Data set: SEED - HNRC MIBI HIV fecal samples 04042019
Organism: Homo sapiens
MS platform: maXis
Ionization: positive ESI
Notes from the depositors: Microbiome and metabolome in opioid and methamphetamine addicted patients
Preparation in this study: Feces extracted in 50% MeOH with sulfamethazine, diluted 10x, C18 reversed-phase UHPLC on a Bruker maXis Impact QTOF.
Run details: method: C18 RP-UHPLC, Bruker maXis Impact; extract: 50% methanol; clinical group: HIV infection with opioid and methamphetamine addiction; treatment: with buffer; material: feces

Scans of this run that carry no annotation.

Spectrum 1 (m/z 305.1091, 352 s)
• 136.9212 1000
• 154.9328 364
• 156.9279 40
• 172.9438 101
• 243.1661 59

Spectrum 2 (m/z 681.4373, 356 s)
• 293.2163 40
• 311.1242 22
• 413.2674 196
• 414.2672 47
• 415.2820 1000
• 416.2853 299
• 417.2890 38
• 433.2906 60

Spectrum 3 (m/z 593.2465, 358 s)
• 120.9537 42
• 142.9380 105
• 256.8695 43
• 274.8777 27
• 290.1515 23
• 311.1263 1000
• 312.1283 131
• 313.1212 32
• 425.0609 29
• 593.2391 22

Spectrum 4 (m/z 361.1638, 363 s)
• 70.9951 32
• 91.0535 32
• 98.0054 492
• 99.0085 27
• 117.0695 57
• 120.0804 39
• 140.0523 1000
• 141.0553 92
• 142.0481 38
• 171.0946 157
• 197.0737 321
• 198.0765 32
• 250.1586 183
• 251.1623 34
• 268.1490 69

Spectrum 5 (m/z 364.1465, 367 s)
• 92.0555 35
• 98.0047 457
• 117.0709 39
• 118.0734 54
• 120.0791 81
• 140.0515 1000
• 141.0549 214
• 142.0488 187
• 143.0813 49
• 169.0789 50
• 171.0936 187
• 172.0948 39
• 197.0739 163
• 198.0782 92
• 199.0673 50
• 250.1572 155
• 251.1581 66
• 268.1487 97
• 285.1935 38

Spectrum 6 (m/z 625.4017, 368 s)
• 393.9758 28
• 413.9843 23
• 455.9937 27
• 476.0013 25
• 477.9968 43
• 540.0155 115
• 541.0191 20
• 558.0268 35
• 622.0390 1000
• 623.0418 246
• 625.4022 549

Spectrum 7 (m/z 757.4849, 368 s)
• 133.0871 9
• 757.4832 1000

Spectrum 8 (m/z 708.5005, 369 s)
• 87.0454 92
• 89.0601 400
• 131.0720 178
• 133.0876 1000
• 134.0916 80
• 147.0827 40
• 149.0961 27
• 175.0977 166
• 177.1141 417
• 178.1184 52
• 191.1087 42
• 193.1243 36
• 209.1206 50
• 219.1258 55
• 221.1412 164
• 233.1935 41
• 235.1371 34
• 253.1461 28
• 259.2095 48
• 261.2238 30
• 265.1668 26
• 275.2404 31
• 277.2214 27
• 303.2375 43
• 309.1970 52
• 311.1297 33
• 321.2514 45
• 353.2245 28
• 365.2727 27
• 541.3760 28
• 566.3413 69
• 566.8516 71
• 567.3484 28
• 625.3947 47
• 691.4691 85
• 708.4964 102

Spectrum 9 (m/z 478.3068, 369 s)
• 87.0482 14
• 89.0635 81
• 102.0722 19
• 133.0919 99
• 147.0864 74
• 155.0748 17
• 156.0821 12
• 166.0992 12
• 173.1033 20
• 177.1197 39
• 191.1156 33
• 199.1041 19
• 233.0799 15
• 243.1307 18
• 259.2199 11
• 261.1430 31
• 277.1115 14
• 305.1709 48
• 349.2013 56
• 393.2285 57
• 407.2243 18
• 421.2397 23
• 437.2557 72
• 438.2583 14
• 451.2516 39
• 465.2703 30
• 475.2960 48
• 475.7977 36
• 478.3050 1000

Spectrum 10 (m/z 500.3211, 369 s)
• 89.0638 71
• 102.0718 14
• 133.0917 82
• 144.0829 23
• 147.0871 46
• 166.0981 11
• 173.1042 14
• 177.1207 39
• 191.1160 23
• 199.1024 10
• 243.1331 10
• 259.2186 10
• 261.1423 17
• 305.1712 30
• 349.2008 30
• 377.2170 10
• 393.2284 34
• 407.2230 12
• 421.2385 11
• 437.2569 61
• 438.2617 11
• 451.2528 24
• 465.2708 13
• 481.2845 50
• 482.2904 13
• 495.2798 43
• 496.2854 13
• 497.3086 42
• 497.8123 34
• 498.3145 14
• 500.3194 1000

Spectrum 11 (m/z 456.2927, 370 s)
• 87.0479 23
• 89.0632 140
• 121.0705 20
• 124.0863 24
• 133.0920 147
• 147.0878 151
• 148.0891 28
• 155.0744 23
• 171.0714 26
• 173.1030 47
• 175.1196 22
• 177.1208 56
• 191.1148 75
• 199.1036 26
• 217.1154 20
• 233.0811 31
• 243.1305 23
• 259.2205 19
• 261.1431 60
• 277.1092 43
• 305.1722 76
• 349.1989 60
• 377.2094 39
• 393.2307 121
• 407.2233 26
• 421.2401 57
• 437.2567 75
• 451.2505 76
• 453.2812 73
• 453.7844 77
• 454.2824 21
• 456.2901 1000

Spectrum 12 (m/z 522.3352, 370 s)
• 87.0477 9
• 89.0634 69
• 102.0718 12
• 124.0864 11
• 133.0918 87
• 144.0829 20
• 147.0867 34
• 166.0976 15
• 173.1038 11
• 177.1200 45
• 188.1107 9
• 191.1158 20
• 221.1480 12
• 243.1310 10
• 259.2176 12
• 305.1722 17
• 349.2000 34
• 393.2282 36
• 407.2213 10
• 421.2415 9
• 437.2564 40
• 438.2618 11
• 451.2537 15
• 465.2693 12
• 481.2847 62
• 482.2903 12
• 495.2808 26
• 496.2854 9
• 509.2949 11
• 519.3260 37
• 519.8262 32
• 520.3271 14
• 522.3336 1000

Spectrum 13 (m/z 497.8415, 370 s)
• 87.0473 110
• 89.0634 787
• 102.0715 150
• 124.0857 112
• 133.0918 1000
• 144.0830 176
• 147.0869 499
• 166.0988 78
• 173.1046 137
• 177.1198 418
• 191.1154 260
• 199.1019 92
• 221.1488 90
• 233.0801 79
• 259.2174 135
• 261.1419 98
• 277.1104 88
• 287.1613 80
• 305.1712 291
• 349.2002 293
• 393.2273 367
• 394.2321 78
• 407.2227 88
• 421.2386 111
• 437.2575 495
• 438.2603 100
• 451.2527 168
• 481.2863 468
• 482.2878 99
• 495.2800 302
• 496.2859 99

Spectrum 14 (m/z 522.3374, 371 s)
• 87.0480 13
• 89.0640 88
• 102.0718 20
• 124.0864 15
• 133.0918 100
• 144.0836 27
• 147.0870 38
• 149.1023 10
• 166.0981 22
• 173.1047 9
• 177.1204 45
• 188.1125 11
• 191.1161 20
• 199.1042 13
• 221.1496 10
• 243.1322 9
• 259.2177 12
• 261.1433 10
• 305.1718 17
• 349.2007 32
• 393.2293 33
• 407.2241 9
• 437.2584 43
• 438.2589 13
• 451.2523 17
• 481.2849 58
• 482.2907 16
• 495.2805 17
• 496.2856 9
• 509.3009 11
• 519.3248 32
• 519.8273 27
• 520.3285 11
• 522.3338 1000

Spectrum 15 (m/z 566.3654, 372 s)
• 87.0480 9
• 89.0637 60
• 102.0722 13
• 124.0862 13
• 133.0919 75
• 134.0958 7
• 144.0836 40
• 147.0875 16
• 166.0980 22
• 173.1041 7
• 177.1200 42
• 188.1103 6
• 191.1174 9
• 199.1023 7
• 221.1478 12
• 259.2182 11
• 305.1699 10
• 349.2014 16
• 375.2177 6
• 393.2286 25
• 437.2595 21
• 438.2615 8
• 451.2518 8
• 481.2855 40
• 482.2892 10
• 495.2797 12
• 522.8335 8
• 525.3154 42
• 526.3202 13
• 539.3131 18
• 563.3550 22
• 563.8549 24
• 564.3606 11
• 566.3628 1000

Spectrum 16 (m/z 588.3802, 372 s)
• 87.0473 9
• 89.0633 57
• 102.0729 7
• 131.0768 6
• 133.0920 93
• 134.0961 6
• 144.0832 33
• 147.0883 11
• 166.0973 21
• 173.1057 10
• 177.1204 39
• 188.1124 16
• 199.1039 7
• 210.1252 8
• 221.1490 13
• 259.2161 8
• 349.1990 10
• 375.2161 6
• 393.2285 18
• 437.2578 30
• 451.2539 9
• 481.2848 33
• 495.2787 11
• 509.3033 7
• 525.3134 41
• 526.3165 9
• 539.3086 12
• 544.8557 10
• 569.3419 33
• 570.3483 10
• 583.3389 20
• 584.3425 7
• 585.3651 29
• 585.8674 16
• 586.3743 8
• 588.3774 1000

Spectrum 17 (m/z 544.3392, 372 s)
• 87.0470 18
• 89.0615 69
• 102.0703 8
• 133.0889 88
• 134.0914 8
• 144.0808 34
• 147.0849 12
• 155.0746 9
• 166.0941 19
• 177.1187 45
• 199.0980 8
• 221.1441 10
• 259.2125 17
• 272.2312 12
• 305.1646 20
• 311.1370 8
• 349.1906 13
• 377.2047 7
• 393.2178 20
• 437.2485 23
• 451.2443 15
• 465.2606 11
• 481.2750 50
• 495.2716 16
• 525.3052 40
• 526.3048 14
• 539.3040 27
• 540.2963 8
• 541.3297 27
• 541.8299 18
• 542.3333 11
• 544.3370 1000

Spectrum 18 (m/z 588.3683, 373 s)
• 87.0472 11
• 89.0618 39
• 102.0687 17
• 133.0894 70
• 144.0801 42
• 147.0844 13
• 152.1230 9
• 155.1030 17
• 166.0939 32
• 175.1125 8
• 177.1165 54
• 188.1087 19
• 221.1454 17
• 259.2127 10
• 287.1534 10
• 316.1949 241
• 317.1993 38
• 318.2005 8
• 349.1929 10
• 393.2203 13
• 435.2329 9
• 437.2470 17
• 451.2401 13
• 481.2820 23
• 495.2714 10
• 509.2964 9
• 525.3038 25
• 526.3049 16
• 539.2970 17
• 544.8407 11
• 569.3331 32
• 570.3336 10
• 583.3242 13
• 585.3538 34
• 585.8543 8
• 588.3652 1000

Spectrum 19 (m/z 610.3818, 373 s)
• 80.0554 10
• 87.0473 8
• 89.0619 39
• 102.0704 14
• 124.0828 20
• 133.0890 83
• 144.0798 40
• 147.0836 14
• 155.1032 9
• 166.0949 29
• 177.1168 44
• 191.1114 8
• 221.1461 11
• 259.2163 9
• 287.1541 10
• 316.1953 239
• 317.1938 30
• 349.1949 12
• 393.2184 19
• 437.2510 24
• 481.2745 33
• 523.2910 11
• 525.3046 57
• 526.3079 9
• 539.2961 9
• 566.3521 13
• 566.8554 15
• 569.3357 19
• 570.3431 10
• 583.3206 14
• 607.3669 24
• 607.8750 25
• 610.3785 1000

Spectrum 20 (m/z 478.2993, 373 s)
• 89.0618 94
• 133.0898 121
• 147.0847 55
• 166.0973 19
• 173.0989 20
• 177.1168 49
• 191.1122 20
• 287.1558 21
• 305.1691 25
• 349.1971 21
• 377.2106 19
• 393.2224 36
• 407.2133 32
• 419.2437 22
• 421.2355 32
• 437.2444 48
• 451.2402 19
• 475.2855 22
• 478.2956 1000

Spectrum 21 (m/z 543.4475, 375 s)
• 90.0562 927
• 91.0596 36
• 95.0870 37
• 109.1028 32
• 183.1774 137
• 254.2162 23
• 272.2270 1000
• 273.2303 182

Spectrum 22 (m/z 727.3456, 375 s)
• 89.0604 15
• 133.0882 21
• 134.0907 6
• 165.0912 12
• 177.1143 10
• 233.1931 15
• 259.2131 5
• 277.2219 16
• 294.2118 8
• 455.2864 7
• 607.3920 13
• 625.4033 22
• 626.4075 18
• 627.4116 28
• 647.4547 8
• 727.3452 1000

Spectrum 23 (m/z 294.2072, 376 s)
• 81.9964 39
• 112.0378 334
• 254.2129 60
• 260.1605 31
• 266.1817 89
• 267.1871 75
• 284.1909 117
• 285.1950 187
• 286.1955 40
• 294.2069 1000

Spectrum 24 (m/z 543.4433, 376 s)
• 90.0555 1000
• 91.0588 40
• 95.0861 37
• 109.1021 38
• 183.1759 137
• 272.2245 951
• 273.2279 168

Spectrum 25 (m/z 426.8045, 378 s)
• 90.0547 515
• 136.9240 107
• 154.9353 61
• 196.2043 56
• 223.1376 360
• 225.1521 52
• 239.1325 63
• 241.1466 115
• 243.1623 52
• 252.1697 57
• 254.2151 53
• 259.1604 116
• 264.1642 82
• 266.1796 1000
• 267.1832 219
• 272.2230 169
• 282.1683 59
• 284.1921 929
• 285.1954 155
• 302.2024 257
• 303.1985 77
• 305.1139 66
• 310.1693 986
• 311.1731 256
• 328.1811 652
• 329.1816 127
• 346.1936 61
• 399.2178 136

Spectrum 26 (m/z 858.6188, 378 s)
• 277.2172 23
• 316.1869 1000
• 317.1902 166
• 318.1921 22
• 587.4025 22
• 757.4758 47
• 758.4778 156
• 759.4822 39

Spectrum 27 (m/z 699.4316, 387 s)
• 644.0079 40
• 699.4296 1000

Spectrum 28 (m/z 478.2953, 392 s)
• 73.0311 17
• 80.0570 21
• 89.0619 46
• 93.0727 25
• 94.0751 19
• 121.0667 58
• 121.1050 25
• 128.9541 20
• 133.0870 70
• 147.0821 21
• 165.0955 17
• 177.1151 34
• 233.1973 32
• 243.1233 20
• 273.1478 18
• 287.1565 20
• 308.3028 45
• 331.1822 17
• 339.2971 170
• 340.3006 29
• 363.1884 28
• 407.2175 58
• 437.1979 23
• 451.2484 39
• 452.2451 23
• 475.2884 73
• 475.7839 43
• 476.2856 24
• 478.2949 1000

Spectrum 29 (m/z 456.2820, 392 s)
• 89.0623 31
• 121.0675 45
• 133.0884 30
• 147.0848 33
• 165.0934 21
• 177.1153 18
• 214.1220 21
• 233.1961 47
• 259.1200 15
• 277.1014 22
• 287.1557 22
• 303.1500 15
• 317.1643 14
• 363.1851 17
• 375.2088 18
• 407.2141 50
• 408.2162 15
• 431.7609 18
• 451.2383 51
• 453.2720 96
• 453.7780 40
• 456.2802 1000

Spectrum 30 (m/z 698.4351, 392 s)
• 80.0575 11
• 89.0623 43
• 102.0694 13
• 121.0662 17
• 131.0738 12
• 133.0886 106
• 134.0932 11
• 144.0804 29
• 147.0837 17
• 165.0932 25
• 166.0930 25
• 177.1182 36
• 188.1063 16
• 210.1222 9
• 221.1448 11
• 233.1962 50
• 234.1987 12
• 277.2222 40
• 278.2291 11
• 361.2447 17
• 363.1894 9
• 407.2140 26
• 451.2415 24
• 495.2643 19
• 496.2758 11
• 539.2971 9
• 654.4016 35
• 654.9033 40
• 655.4034 29
• 695.4149 17
• 695.9245 20
• 696.4391 15
• 698.4314 1000

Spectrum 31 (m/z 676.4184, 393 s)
• 87.0459 7
• 89.0610 41
• 102.0697 15
• 121.0669 31
• 131.0732 7
• 133.0888 76
• 134.0949 8
• 144.0813 26
• 147.0821 11
• 149.1003 19
• 155.1020 10
• 165.0952 23
• 166.0941 30
• 177.1161 46
• 188.1078 12
• 191.1141 7
• 210.1212 9
• 221.1419 11
• 232.1349 11
• 233.1947 44
• 234.1996 8
• 259.2114 7
• 277.2222 38
• 278.2245 7
• 363.1857 12
• 407.2130 39
• 451.2425 29
• 495.2688 14
• 632.3932 35
• 632.8909 25
• 633.3976 15
• 673.4113 20
• 673.9120 22
• 674.4372 10
• 676.4180 1000

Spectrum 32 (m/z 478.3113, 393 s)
• 73.0326 24
• 89.0644 172
• 91.0589 23
• 93.0745 47
• 102.0730 53
• 103.0595 22
• 119.0918 23
• 121.0711 340
• 122.0741 36
• 124.0871 34
• 133.0928 191
• 135.0876 22
• 147.0882 80
• 149.1028 32
• 165.0993 86
• 166.1022 19
• 177.1220 74
• 233.0820 20
• 233.2027 139
• 234.2066 35
• 243.1330 20
• 271.1658 18
• 277.2307 53
• 287.1629 23
• 363.1979 26
• 407.2263 48
• 419.2494 21
• 451.2560 52
• 475.2997 243
• 475.8016 206
• 476.3027 66
• 478.3087 1000

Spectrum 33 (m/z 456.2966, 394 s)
• 73.0321 68
• 80.0584 58
• 87.0485 64
• 89.0643 385
• 91.0592 72
• 93.0746 151
• 102.0728 113
• 103.0592 71
• 105.0490 29
• 119.0554 49
• 119.0912 63
• 121.0710 1000
• 122.0748 96
• 124.0871 100
• 133.0928 425
• 135.0871 48
• 147.0884 159
• 149.1028 61
• 150.0755 31
• 165.0997 221
• 177.1225 128
• 189.0542 31
• 233.0821 56
• 233.2029 280
• 234.2062 44
• 277.1117 54
• 277.2318 97
• 287.1624 31
• 407.2273 31
• 431.2725 44
• 451.2566 38
• 453.2857 494
• 453.7880 442
• 454.2877 148
• 454.7890 36
• 456.2942 648

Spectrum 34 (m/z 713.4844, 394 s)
• 713.4850 1000

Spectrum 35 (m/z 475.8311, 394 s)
• 73.0321 66
• 77.0434 22
• 80.0589 79
• 87.0488 83
• 89.0643 443
• 91.0588 62
• 93.0746 196
• 102.0723 195
• 103.0596 53
• 118.0828 35
• 119.0555 43
• 119.0916 81
• 121.0711 1000
• 122.0741 77
• 124.0870 92
• 133.0930 452
• 135.0863 45
• 146.1019 27
• 147.0882 198
• 148.0919 22
• 149.1042 74
• 150.0752 37
• 155.1077 25
• 159.1257 30
• 163.1204 26
• 165.0994 184
• 166.1021 31
• 177.1227 101
• 209.1299 27
• 233.0806 39
• 233.2027 352
• 234.2059 45
• 277.1127 34
• 277.2318 125
• 278.2343 25
• 453.2872 37

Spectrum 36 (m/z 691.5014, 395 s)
• 87.0485 86
• 89.0642 485
• 121.0709 264
• 122.0745 24
• 131.0770 70
• 133.0927 831
• 134.0965 63
• 135.0881 34
• 147.0881 234
• 149.1038 111
• 163.1201 58
• 165.0997 271
• 166.1031 30
• 167.1152 43
• 175.1061 68
• 177.1217 327
• 178.1248 34
• 191.1168 65
• 193.1325 46
• 209.1283 91
• 211.1443 41
• 221.1500 60
• 233.2027 888
• 234.2061 157
• 235.1456 30
• 247.2197 29
• 255.1730 27
• 259.2195 102
• 275.2520 44
• 277.2313 1000
• 278.2349 208
• 303.2482 39
• 321.2599 96
• 322.2636 26
• 579.3689 28
• 691.5002 43

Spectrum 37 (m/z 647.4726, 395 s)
• 87.0484 69
• 89.0643 433
• 119.0917 24
• 121.0709 313
• 122.0746 30
• 131.0771 56
• 133.0927 786
• 134.0961 55
• 135.0879 42
• 147.0881 252
• 148.0917 26
• 149.1038 108
• 163.1201 58
• 165.0997 306
• 166.1030 36
• 167.1153 39
• 175.1061 51
• 177.1219 273
• 178.1256 27
• 191.1167 65
• 193.1326 42
• 209.1283 99
• 211.1439 38
• 221.1504 50
• 233.2028 956
• 234.2062 181
• 235.1456 24
• 247.2191 26
• 259.2200 85
• 275.2523 41
• 277.2314 1000
• 278.2350 210
• 303.2488 29
• 321.2599 86
• 535.3405 33
• 647.4721 35

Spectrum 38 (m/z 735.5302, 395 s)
• 87.0487 100
• 89.0643 441
• 121.0710 215
• 131.0769 100
• 133.0928 897
• 134.0964 69
• 135.0883 30
• 147.0881 212
• 149.1038 109
• 163.1203 49
• 165.0997 256
• 166.1032 28
• 167.1150 44
• 175.1060 95
• 177.1216 355
• 178.1252 37
• 191.1168 76
• 193.1324 55
• 209.1283 86
• 211.1443 51
• 221.1502 71
• 231.1868 26
• 233.2028 800
• 234.2062 142
• 235.1458 35
• 247.2193 30
• 255.1727 32
• 259.2197 116
• 265.1784 35
• 275.2517 51
• 277.2315 1000
• 278.2352 210
• 303.2483 55
• 321.2602 112
• 322.2635 26
• 735.5299 58

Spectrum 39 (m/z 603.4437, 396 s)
• 87.0486 55
• 89.0643 438
• 119.0552 29
• 119.0912 23
• 121.0709 375
• 122.0743 35
• 131.0768 38
• 133.0927 698
• 134.0963 53
• 135.0878 43
• 147.0880 274
• 148.0917 32
• 149.1038 115
• 163.1203 61
• 165.0997 351
• 166.1030 41
• 167.1151 33
• 175.1066 28
• 177.1219 237
• 178.1255 22
• 191.1168 57
• 193.1323 30
• 209.1284 113
• 211.1440 27
• 221.1499 38
• 233.2026 1000
• 234.2059 186
• 247.2192 22
• 259.2194 74
• 275.2519 32
• 277.2313 944
• 278.2349 194
• 303.2485 22
• 321.2596 68
• 491.3120 42
• 603.4440 27

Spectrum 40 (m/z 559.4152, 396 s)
• 87.0485 38
• 89.0642 397
• 93.0745 26
• 119.0553 30
• 119.0914 29
• 121.0709 463
• 122.0742 44
• 131.0770 23
• 133.0927 583
• 134.0961 43
• 135.0879 46
• 135.1236 21
• 147.0880 276
• 148.0916 34
• 149.1038 106
• 159.1252 31
• 163.1204 59
• 165.0996 395
• 166.1031 44
• 167.1151 26
• 177.1222 180
• 191.1166 41
• 193.1324 21
• 209.1283 118
• 221.1499 25
• 233.2026 1000
• 234.2060 183
• 259.2196 53
• 275.2519 23
• 277.2313 824
• 278.2346 173
• 321.2594 49
• 447.2832 52
